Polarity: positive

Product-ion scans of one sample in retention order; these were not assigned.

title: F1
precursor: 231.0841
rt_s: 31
peaks:
  78.9668: 4
  95.0869: 5
  101.0902: 6
  124.0459: 4
  125.0480: 7
  135.0788: 4
  145.0342: 6
  146.0547: 4
  155.0071: 7
  169.0150: 4
  173.0821: 5
  175.0439: 6
  177.0956: 5
  184.1311: 6
  187.1436: 6
  191.0027: 5
  198.9982: 4
  212.0591: 7
  212.0878: 6
  231.0845: 100

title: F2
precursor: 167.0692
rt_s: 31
peaks:
  89.9880: 5
  101.0197: 4
  102.9717: 5
  103.0571: 6
  114.0280: 5
  120.0814: 100
  121.0620: 5
  121.0841: 20
  123.0419: 4
  131.0381: 4
  135.0406: 4
  136.0483: 7
  139.0454: 5
  143.9964: 4
  149.0596: 4
  151.0705: 5
  154.0733: 5
  155.0306: 6
  167.0695: 67

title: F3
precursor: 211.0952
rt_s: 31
peaks:
  89.0611: 15
  98.9770: 6
  101.0592: 10
  107.0693: 8
  113.0583: 4
  114.0333: 6
  116.9890: 5
  118.0578: 6
  122.0983: 6
  126.0581: 5
  126.0922: 6
  133.0879: 14
  151.0944: 8
  152.0368: 6
  153.0950: 9
  158.0653: 7
  163.0654: 6
  165.0497: 5
  169.0435: 5
  176.0660: 5
  193.0474: 5
  194.0828: 5
  195.1238: 100
  196.1201: 8
  201.0056: 6
  207.0131: 7
  209.0479: 5
  211.0943: 52

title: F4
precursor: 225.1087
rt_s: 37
peaks:
  95.0585: 9
  97.0650: 6
  98.9811: 6
  103.0398: 7
  122.0319: 12
  123.0600: 5
  127.9783: 5
  130.0636: 7
  131.0651: 6
  131.9741: 8
  135.0407: 6
  149.0263: 5
  153.0488: 9
  164.1169: 10
  165.1125: 5
  174.0175: 7
  179.0684: 6
  181.0547: 5
  181.1437: 11
  189.0620: 7
  191.1091: 8
  198.9199: 7
  202.8849: 5
  206.0793: 9
  207.0793: 9
  208.0643: 15
  209.0996: 16
  225.1065: 100

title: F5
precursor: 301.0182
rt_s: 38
peaks:
  93.0564: 4
  125.0580: 6
  126.0919: 4
  139.1036: 4
  159.0530: 5
  163.0714: 4
  181.0527: 5
  185.0784: 8
  186.0887: 41
  187.0268: 5
  195.0558: 5
  202.1104: 10
  210.0349: 4
  221.0590: 100
  222.0668: 14
  223.0556: 26
  283.0793: 6
  299.1072: 8
  299.1468: 5
  299.1707: 7
  301.0167: 19

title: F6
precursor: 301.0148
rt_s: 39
peaks:
  102.0924: 5
  145.0501: 4
  155.0688: 5
  185.0804: 12
  186.0900: 26
  187.0947: 8
  221.0594: 100
  222.0629: 7
  223.0576: 16
  283.1714: 6
  299.0980: 5
  301.0143: 16

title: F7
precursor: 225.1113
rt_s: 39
peaks:
  112.9916: 7
  117.0595: 7
  122.0754: 5
  125.0582: 4
  138.0759: 8
  151.0798: 6
  163.0367: 12
  163.0820: 4
  165.0536: 6
  181.1505: 5
  190.1347: 6
  191.1112: 5
  197.0784: 10
  206.0780: 6
  207.1408: 5
  209.0539: 8
  209.0799: 6
  215.0281: 8
  225.1109: 100

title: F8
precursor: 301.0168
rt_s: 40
peaks:
  97.1008: 5
  108.0755: 6
  125.0603: 4
  126.0938: 5
  137.0652: 7
  140.0775: 4
  151.0979: 5
  155.0735: 5
  169.0143: 4
  170.0717: 5
  181.0112: 4
  181.0863: 4
  185.0808: 18
  186.0907: 52
  187.0927: 4
  203.0491: 4
  204.0353: 6
  204.9276: 4
  208.0656: 5
  220.0540: 4
  221.0589: 100
  222.0589: 23
  223.0573: 17
  228.0318: 4
  269.0016: 5
  284.1600: 4
  299.1568: 12
  301.0201: 16

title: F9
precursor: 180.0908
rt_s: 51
peaks:
  83.0686: 5
  102.9728: 6
  105.0671: 5
  105.9383: 6
  111.0424: 7
  118.0428: 8
  123.0373: 7
  127.0519: 10
  141.0230: 10
  141.9291: 5
  143.1053: 9
  144.0633: 7
  153.0309: 4
  162.0757: 11
  163.1331: 8
  165.0666: 4
  166.0731: 5
  168.0332: 7
  171.0849: 100
  172.0858: 5
  180.0917: 89

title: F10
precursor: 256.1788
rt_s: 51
peaks:
  89.0605: 61
  117.1133: 4
  124.0408: 4
  127.0431: 4
  133.0851: 32
  149.0675: 7
  151.0983: 11
  158.0863: 5
  171.0766: 5
  177.1085: 6
  181.0835: 7
  199.0658: 9
  205.0587: 5
  219.1023: 4
  225.0555: 4
  230.0991: 4
  237.1130: 4
  239.1495: 100
  240.1525: 17

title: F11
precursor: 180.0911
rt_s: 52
peaks:
  79.0548: 5
  107.0865: 8
  119.0488: 5
  125.0992: 7
  127.0532: 11
  142.0630: 5
  143.1194: 5
  144.0694: 6
  144.1053: 5
  153.0697: 6
  158.0832: 6
  162.0821: 12
  163.0782: 4
  171.0169: 9
  171.0861: 100
  174.9716: 5
  175.0208: 5
  180.0904: 67

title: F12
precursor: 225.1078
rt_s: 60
peaks:
  93.0757: 9
  109.0672: 4
  113.0588: 5
  114.0694: 5
  114.0930: 22
  126.0461: 7
  139.0376: 6
  148.0537: 5
  149.0061: 6
  154.9406: 4
  155.0660: 6
  157.0819: 6
  161.9676: 5
  169.0476: 4
  184.0363: 7
  195.1329: 4
  197.0508: 4
  201.9687: 4
  206.0995: 5
  207.1364: 6
  222.9484: 7
  223.0922: 5
  225.1078: 100

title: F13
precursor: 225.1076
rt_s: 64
peaks:
  89.0609: 5
  94.0397: 6
  103.0458: 5
  109.0646: 5
  110.0958: 5
  115.0736: 4
  134.0561: 4
  137.0231: 5
  141.0907: 6
  157.0836: 5
  163.0725: 4
  164.0949: 8
  172.0203: 6
  182.0777: 4
  189.0916: 4
  203.0488: 7
  204.9806: 4
  206.1268: 4
  207.0675: 12
  207.1452: 5
  209.1409: 15
  213.9697: 5
  225.1104: 100

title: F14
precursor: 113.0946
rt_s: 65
peaks:
  90.9529: 100
  111.0435: 81

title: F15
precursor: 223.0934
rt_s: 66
peaks:
  109.0667: 6
  125.0614: 4
  126.0422: 6
  127.0393: 4
  130.0461: 5
  139.1095: 4
  149.0641: 11
  153.0049: 6
  167.1054: 5
  181.1244: 6
  181.9462: 7
  182.0495: 10
  183.0666: 6
  187.1207: 9
  192.9810: 5
  198.9484: 5
  199.9873: 5
  205.0901: 5
  213.0634: 5
  223.0930: 100

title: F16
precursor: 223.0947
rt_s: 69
peaks:
  83.0501: 6
  99.0758: 4
  120.0439: 6
  131.0018: 4
  132.0069: 4
  134.1025: 5
  139.0745: 5
  174.9930: 4
  177.1321: 4
  180.1100: 6
  187.1061: 5
  187.9651: 5
  195.0928: 5
  200.9776: 4
  207.1214: 5
  214.0879: 6
  223.0925: 100

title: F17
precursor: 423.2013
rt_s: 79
peaks:
  115.0514: 8
  123.0435: 25
  139.0388: 32
  147.0437: 18
  159.0746: 6
  165.0527: 8
  179.0685: 8
  181.0861: 8
  195.0742: 7
  207.0610: 14
  207.1010: 6
  208.0671: 6
  211.0668: 6
  211.1169: 6
  221.0775: 8
  223.0943: 82
  224.0954: 21
  225.1097: 100
  226.1178: 9
  233.0828: 11
  246.0417: 6
  247.1321: 8
  257.0763: 6
  265.1450: 6
  268.0468: 8
  291.0892: 41
  292.0970: 6
  310.9987: 10

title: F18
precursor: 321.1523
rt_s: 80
peaks:
  117.0370: 8
  151.0930: 6
  156.9734: 6
  160.0673: 6
  164.9863: 7
  165.0892: 6
  167.0395: 9
  188.0268: 6
  200.0839: 10
  207.0574: 7
  216.0357: 11
  219.0981: 5
  224.0888: 7
  233.0677: 5
  237.9698: 8
  243.0524: 5
  243.0862: 11
  244.1452: 5
  265.1363: 8
  286.8621: 6
  303.1404: 23
  304.1437: 11
  319.1169: 8
  319.1434: 15
  321.1533: 100

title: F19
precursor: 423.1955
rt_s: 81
peaks:
  104.1124: 5
  123.0419: 10
  133.0770: 5
  139.0388: 37
  147.0798: 4
  150.0483: 4
  165.0555: 6
  207.0665: 7
  221.0989: 4
  223.0945: 100
  224.0970: 13
  225.1095: 42
  227.0852: 6
  273.0844: 4
  291.0869: 41
  292.0897: 12

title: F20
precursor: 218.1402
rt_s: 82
peaks:
  91.0556: 5
  98.9763: 4
  105.0344: 15
  107.0837: 5
  117.0709: 4
  122.0185: 6
  125.0944: 7
  126.0655: 11
  127.0736: 9
  137.0964: 11
  139.0712: 4
  139.1115: 5
  140.0784: 6
  142.0760: 10
  143.0726: 7
  144.0791: 9
  159.0799: 7
  165.0213: 5
  165.0854: 5
  167.1030: 11
  179.0224: 6
  183.1016: 100
  184.1094: 20
  190.0299: 6
  201.1185: 11
  202.1178: 5
  211.0087: 9
  218.1401: 7

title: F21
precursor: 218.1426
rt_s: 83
peaks:
  81.0672: 6
  84.0545: 5
  84.9595: 5
  125.0402: 5
  125.0626: 6
  131.0193: 5
  141.0878: 7
  153.0305: 4
  161.0355: 6
  165.0885: 6
  167.0434: 5
  167.1106: 9
  170.0698: 6
  173.0277: 4
  182.9990: 5
  183.0995: 100
  184.1047: 13
  190.1450: 5
  201.0935: 5
  218.1459: 6

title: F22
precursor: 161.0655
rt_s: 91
peaks:
  92.9797: 5
  125.0579: 8
  131.0516: 5
  137.0358: 8
  138.0433: 5
  141.9715: 11
  147.0501: 22
  150.0791: 7
  161.0644: 100

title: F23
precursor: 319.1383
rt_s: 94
peaks:
  93.0718: 8
  124.0795: 7
  136.0884: 7
  151.0794: 7
  160.0530: 9
  182.0788: 7
  199.0535: 7
  201.1503: 8
  205.0829: 9
  231.0566: 7
  238.0276: 6
  240.0529: 9
  242.0803: 7
  252.1276: 5
  256.0009: 9
  258.0394: 9
  258.1490: 5
  259.0450: 6
  272.1129: 4
  303.1340: 23
  317.1169: 9
  317.2448: 8
  319.1368: 100

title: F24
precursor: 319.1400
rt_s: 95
peaks:
  89.0618: 28
  111.0803: 35
  114.1062: 35
  124.1114: 28
  143.0824: 23
  166.0550: 23
  176.0921: 21
  177.0925: 23
  182.0862: 29
  185.0448: 22
  198.0844: 29
  203.0530: 55
  207.0524: 32
  225.1095: 27
  231.0239: 38
  238.0488: 30
  241.1408: 24
  249.1463: 32
  251.0894: 21
  281.0945: 24
  285.1047: 22
  302.1532: 27
  303.0719: 23
  303.1422: 100
  317.1299: 38
  317.1527: 28
  317.2188: 29
  317.2804: 29

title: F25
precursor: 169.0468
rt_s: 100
peaks:
  81.0393: 2
  81.0686: 4
  95.0506: 4
  109.0283: 9
  109.0641: 2
  111.0037: 4
  126.0296: 10
  141.0546: 48
  142.0591: 2
  145.0512: 2
  149.0619: 2
  154.0311: 3
  165.0064: 2
  169.0497: 100

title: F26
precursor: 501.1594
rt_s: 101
peaks:
  117.0601: 7
  137.0595: 17
  138.0610: 12
  142.0492: 8
  142.9403: 7
  183.0604: 6
  187.0920: 6
  201.0115: 6
  228.9062: 8
  242.0890: 12
  249.0924: 7
  255.1241: 8
  285.1717: 13
  291.0774: 14
  297.1255: 15
  299.1505: 10
  328.0667: 10
  334.2432: 8
  336.1003: 7
  340.1429: 6
  345.1208: 10
  358.1253: 7
  370.1494: 8
  418.6635: 10
  439.1243: 7
  499.1386: 18
  499.1878: 12
  501.1542: 100

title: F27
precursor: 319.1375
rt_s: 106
peaks:
  88.0500: 9
  100.1148: 5
  136.0488: 5
  159.0638: 5
  162.1479: 6
  167.0261: 6
  167.0923: 5
  179.0669: 5
  191.0245: 6
  197.0872: 12
  200.1038: 5
  212.1352: 5
  218.0329: 6
  220.0646: 7
  238.1136: 7
  251.0914: 6
  261.1283: 22
  263.0965: 10
  264.0996: 8
  268.0753: 5
  268.1695: 5
  283.1781: 5
  284.9838: 5
  301.2022: 6
  303.1429: 8
  304.0586: 5
  311.0256: 5
  319.1346: 100

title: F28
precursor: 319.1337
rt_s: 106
peaks:
  99.0464: 4
  137.0551: 4
  155.1068: 4
  159.0528: 4
  162.0781: 4
  169.0482: 4
  175.1295: 5
  177.0530: 7
  194.0579: 5
  198.0857: 5
  204.0710: 7
  205.9676: 4
  215.0396: 5
  219.0640: 4
  223.0600: 6
  225.0677: 6
  231.1418: 4
  247.0955: 5
  263.0923: 6
  264.0508: 5
  288.1892: 4
  300.0736: 6
  303.1396: 11
  317.0902: 4
  317.1687: 4
  317.2003: 8
  317.2302: 5
  319.1357: 100

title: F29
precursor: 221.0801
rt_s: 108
peaks:
  100.9901: 5
  140.0715: 4
  148.9766: 6
  153.0747: 5
  160.0755: 6
  175.0706: 4
  176.0715: 6
  178.0599: 6
  179.1171: 5
  183.0440: 8
  186.2312: 7
  189.0135: 5
  191.9931: 5
  197.0650: 10
  202.0048: 6
  205.9838: 6
  208.0471: 8
  214.0367: 5
  221.0792: 100

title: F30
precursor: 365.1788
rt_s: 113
peaks:
  85.0462: 5
  118.0920: 5
  123.1171: 5
  167.0658: 16
  168.0735: 5
  178.0495: 4
  193.0863: 3
  209.0787: 12
  216.0847: 3
  225.0499: 3
  235.1136: 4
  268.0687: 4
  269.1004: 4
  270.0668: 3
  285.0393: 5
  288.0972: 4
  291.1956: 4
  323.1261: 4
  324.1328: 6
  324.1983: 15
  327.0216: 5
  345.1466: 4
  347.1242: 4
  347.1708: 41
  348.1741: 7
  349.1799: 4
  363.1691: 3
  365.1807: 100

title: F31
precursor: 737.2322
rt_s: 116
peaks:
  143.0056: 5
  147.0303: 6
  181.0808: 7
  185.0834: 31
  186.0819: 8
  196.0527: 5
  211.0552: 6
  223.0600: 7
  225.1544: 6
  237.0224: 9
  251.0965: 6
  256.1546: 5
  259.0607: 6
  268.0713: 8
  295.0903: 5
  315.0379: 8
  369.0444: 7
  432.1239: 6
  435.2572: 9
  451.6627: 6
  461.1180: 5
  498.1487: 100
  498.6528: 58
  499.1538: 21
  500.1521: 8
  501.1530: 12
  502.1544: 9
  535.1293: 6

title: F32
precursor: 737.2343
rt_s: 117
peaks:
  117.0646: 5
  185.0809: 37
  209.0999: 5
  227.1577: 5
  237.0309: 5
  249.0747: 5
  259.0679: 8
  261.0646: 6
  267.0787: 6
  268.0660: 11
  277.0742: 7
  307.0691: 6
  315.0799: 10
  325.0818: 9
  338.0335: 5
  340.0830: 6
  351.1006: 5
  403.0953: 7
  453.1163: 7
  498.1497: 100
  498.6528: 48
  499.1481: 27
  500.1413: 7
  501.1620: 33
  502.1617: 11
  517.1214: 29
  536.1474: 8
  630.1459: 5

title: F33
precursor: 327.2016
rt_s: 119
peaks:
  89.0600: 74
  99.0406: 10
  128.0556: 8
  131.0754: 13
  133.0856: 100
  159.0732: 12
  163.0620: 8
  165.0859: 7
  177.1077: 22
  184.0110: 8
  185.0793: 15
  196.0418: 13
  199.0775: 8
  221.0482: 10
  221.1372: 10
  222.1189: 8
  233.0600: 8
  239.1545: 13
  253.1127: 10
  259.0635: 20
  260.0592: 8
  268.0732: 12
  277.0689: 12
  283.1713: 20
  293.1115: 8
  325.1198: 14
  325.1646: 23
  327.1994: 93

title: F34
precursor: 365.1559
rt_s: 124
peaks:
  115.0545: 7
  145.0464: 4
  153.0894: 4
  181.0635: 5
  298.0864: 4
  305.1561: 12
  347.1666: 11
  363.1619: 100
  365.1563: 65

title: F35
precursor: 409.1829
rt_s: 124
peaks:
  131.0700: 6
  136.0720: 4
  161.0604: 5
  169.0657: 5
  189.0401: 5
  201.0053: 4
  209.0825: 5
  215.0579: 4
  216.9866: 4
  223.0976: 10
  241.1472: 4
  251.1254: 6
  274.0909: 5
  277.0997: 10
  279.1489: 6
  303.1201: 6
  315.1173: 4
  321.1141: 7
  329.8435: 5
  343.0833: 4
  361.1651: 4
  365.1481: 34
  368.0108: 5
  375.1903: 8
  391.1877: 17
  393.1213: 4
  407.1947: 14
  409.1859: 100

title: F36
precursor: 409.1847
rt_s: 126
peaks:
  85.0291: 2
  89.0589: 2
  101.0633: 3
  113.0576: 2
  130.1067: 2
  153.0945: 3
  160.0641: 3
  174.1161: 3
  197.0777: 2
  209.0808: 7
  218.1150: 2
  232.0612: 2
  239.1151: 3
  243.0663: 2
  256.0921: 2
  262.1495: 2
  278.1628: 4
  280.1576: 3
  291.0255: 2
  321.1274: 2
  365.1423: 9
  368.2233: 6
  383.1877: 2
  390.8093: 3
  391.1953: 16
  392.2008: 3
  407.1721: 4
  409.1869: 100

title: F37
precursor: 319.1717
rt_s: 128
peaks:
  87.0482: 3
  123.0811: 2
  135.0741: 2
  148.0692: 2
  151.0739: 3
  151.0998: 2
  176.1202: 2
  178.1243: 3
  179.1074: 2
  181.0982: 5
  197.0811: 3
  202.0554: 2
  214.0842: 2
  225.0905: 2
  243.0129: 2
  248.0742: 2
  251.0745: 2
  253.0294: 2
  265.1885: 3
  267.1624: 4
  271.1678: 3
  283.1546: 3
  286.0805: 2
  290.6877: 3
  299.0781: 2
  300.1389: 2
  302.1543: 4
  319.1723: 100

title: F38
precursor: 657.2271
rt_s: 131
peaks:
  79.0533: 4
  156.0116: 50
  271.0321: 100
  272.0342: 16
  273.0308: 13
  409.1925: 5

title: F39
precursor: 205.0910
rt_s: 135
peaks:
  81.0586: 2
  89.0607: 4
  95.0797: 2
  97.9907: 1
  117.0382: 4
  127.0438: 1
  130.0520: 2
  135.0819: 1
  139.0529: 3
  142.8771: 2
  143.1080: 2
  146.1088: 1
  147.1244: 2
  148.0558: 3
  149.0977: 6
  150.0656: 2
  159.0576: 2
  161.0647: 15
  163.0285: 6
  164.1071: 1
  169.0452: 2
  169.0861: 2
  171.0845: 2
  182.0687: 1
  183.0806: 20
  185.0821: 2
  190.0498: 2
  205.0906: 100

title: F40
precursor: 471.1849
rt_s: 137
peaks:
  99.0453: 2
  123.0408: 1
  165.0938: 1
  173.0817: 2
  177.0511: 2
  201.0369: 3
  202.0422: 2
  203.0646: 2
  209.0805: 2
  210.0880: 2
  225.0815: 2
  233.0748: 2
  234.0868: 5
  235.0935: 3
  243.0767: 2
  279.1106: 1
  283.1503: 4
  317.1170: 1
  358.1589: 2
  407.1297: 2
  423.1460: 1
  441.1726: 2
  455.2504: 2
  468.1668: 1
  468.2519: 16
  469.1661: 12
  469.2472: 5
  471.1837: 100

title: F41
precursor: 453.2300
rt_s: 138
peaks:
  125.0603: 3
  129.0542: 2
  151.0380: 3
  168.0671: 3
  217.0713: 3
  223.0931: 3
  225.1149: 3
  228.1409: 3
  233.0772: 4
  239.0648: 3
  239.0901: 3
  244.0676: 2
  251.1275: 4
  251.1528: 3
  265.1408: 4
  267.1103: 3
  267.1520: 3
  304.1306: 3
  309.1316: 5
  330.1326: 3
  349.1357: 3
  358.1439: 3
  409.1740: 8
  412.2633: 5
  435.2175: 25
  451.1285: 4
  451.2045: 15
  453.2306: 100

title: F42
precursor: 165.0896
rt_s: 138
peaks:
  95.0476: 5
  113.9662: 8
  123.0410: 16
  123.0804: 6
  123.1032: 5
  124.0495: 5
  127.0419: 10
  143.9977: 6
  155.1124: 7
  158.0039: 10
  163.0627: 7
  165.0889: 100

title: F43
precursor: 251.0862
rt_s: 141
peaks:
  97.0288: 48
  99.0488: 69
  110.9729: 50
  116.9893: 42
  127.0801: 67
  129.0819: 38
  133.0934: 50
  134.0734: 54
  143.0536: 37
  147.0744: 67
  163.0825: 81
  171.0976: 44
  175.1388: 35
  180.0551: 50
  182.1321: 37
  185.0784: 71
  188.9906: 58
  191.1086: 35
  199.1127: 62
  203.0817: 50
  217.0771: 63
  219.0079: 33
  232.0626: 40
  233.0737: 42
  233.1529: 44
  234.9900: 37
  235.1260: 50
  251.0845: 100

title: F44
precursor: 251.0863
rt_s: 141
peaks:
  87.0454: 24
  88.0528: 21
  97.0290: 41
  98.9559: 24
  130.0506: 28
  133.0995: 20
  136.0857: 20
  139.0892: 29
  140.0582: 20
  155.0294: 26
  157.1015: 20
  167.0021: 26
  175.1101: 21
  177.0049: 48
  177.1144: 33
  179.0151: 24
  185.0362: 25
  189.1286: 27
  191.1311: 22
  193.0670: 30
  196.0892: 22
  199.1150: 22
  217.0867: 21
  223.0738: 23
  232.0978: 22
  232.1492: 28
  235.1038: 21
  251.0852: 100

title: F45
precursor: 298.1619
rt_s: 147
peaks:
  99.0465: 7
  102.0930: 5
  107.0459: 6
  109.0641: 7
  115.0370: 6
  116.0289: 5
  123.0716: 5
  123.1205: 6
  131.0437: 8
  133.0631: 16
  139.0469: 5
  159.0658: 6
  165.0629: 5
  171.0767: 7
  177.0894: 5
  189.0791: 6
  193.1411: 13
  202.1061: 8
  209.1133: 7
  211.0932: 6
  220.8602: 5
  240.1156: 5
  250.1427: 5
  251.0947: 8
  279.1315: 17
  283.1611: 11
  296.1210: 6
  298.1638: 100

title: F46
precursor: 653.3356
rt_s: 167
peaks:
  133.0819: 1
  137.0562: 2
  139.0374: 1
  151.0369: 2
  177.1174: 1
  183.0565: 1
  215.1429: 1
  225.1088: 1
  236.0930: 1
  267.1587: 4
  284.2116: 1
  295.1015: 1
  301.1345: 1
  310.1674: 1
  323.1938: 1
  367.2011: 1
  368.2202: 1
  369.2214: 2
  379.1972: 1
  407.1644: 1
  407.2114: 2
  409.1830: 1
  409.2169: 1
  552.4901: 1
  560.2622: 1
  606.0937: 1
  633.3457: 1
  653.3368: 100

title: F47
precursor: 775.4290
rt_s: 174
peaks:
  134.0929: 1
  191.1504: 1
  205.0846: 1
  217.0798: 1
  267.0742: 1
  308.1324: 1
  319.0292: 1
  325.1019: 1
  346.1650: 1
  351.1730: 1
  366.1674: 1
  368.1599: 1
  409.2174: 1
  415.1810: 1
  438.1533: 1
  467.1620: 1
  469.2183: 1
  521.1907: 1
  537.1979: 1
  542.3121: 1
  551.2548: 1
  583.2888: 1
  713.3600: 1
  771.4679: 2
  772.4750: 1
  773.3299: 1
  773.4123: 1
  775.4301: 100

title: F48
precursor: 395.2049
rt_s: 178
peaks:
  89.0595: 4
  123.0305: 1
  127.0774: 2
  164.1028: 1
  166.0781: 3
  167.0707: 20
  168.0724: 2
  170.1322: 1
  189.0433: 2
  197.0401: 1
  214.1136: 1
  215.0915: 1
  215.1370: 1
  227.0958: 2
  233.1531: 1
  258.1560: 1
  263.0895: 2
  300.1390: 2
  304.1359: 1
  332.1567: 2
  377.2021: 1
  378.8865: 1
  379.1767: 1
  380.3973: 1
  388.2229: 1
  392.6960: 1
  393.1937: 14
  395.2043: 100

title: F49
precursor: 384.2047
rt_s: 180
peaks:
  89.0648: 2
  133.0880: 5
  137.0469: 1
  144.0777: 4
  152.0573: 2
  156.0716: 2
  163.0388: 2
  166.0911: 2
  180.1284: 2
  188.1067: 3
  207.0958: 1
  210.1179: 2
  211.0772: 1
  223.0926: 2
  232.1284: 2
  252.0926: 2
  271.1441: 2
  293.0761: 3
  322.1260: 2
  330.4074: 2
  347.1145: 2
  367.2086: 2
  367.2487: 2
  373.7215: 4
  374.1106: 2
  381.6970: 6
  382.2007: 6
  384.2052: 100

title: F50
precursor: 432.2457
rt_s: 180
peaks:
  87.0453: 24
  89.0603: 100
  101.0578: 17
  133.0850: 84
  166.0934: 11
  172.0913: 10
  177.1156: 24
  188.1002: 17
  194.1145: 8
  205.1382: 9
  209.1117: 17
  216.1151: 22
  232.0702: 8
  233.1461: 9
  234.0889: 16
  261.1310: 17
  279.1879: 9
  312.1545: 9
  327.2049: 11
  339.1960: 11
  349.1801: 19
  361.1862: 8
  371.2088: 23
  393.2096: 25
  405.2024: 9
  421.7599: 17
  430.1394: 13
  432.2410: 33

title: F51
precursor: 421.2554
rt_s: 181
peaks:
  89.0617: 49
  101.0594: 14
  131.0671: 11
  133.0863: 100
  145.0887: 18
  167.0720: 16
  170.0989: 9
  173.0589: 28
  177.1132: 12
  181.0501: 45
  193.0513: 12
  205.0873: 31
  208.0723: 13
  217.0886: 26
  223.0926: 12
  225.0772: 18
  226.0812: 13
  231.1224: 13
  241.0720: 9
  247.1298: 10
  265.1039: 24
  280.1703: 11
  327.2051: 9
  331.1178: 11
  371.2290: 10
  383.2218: 9
  407.2275: 9
  419.1419: 9
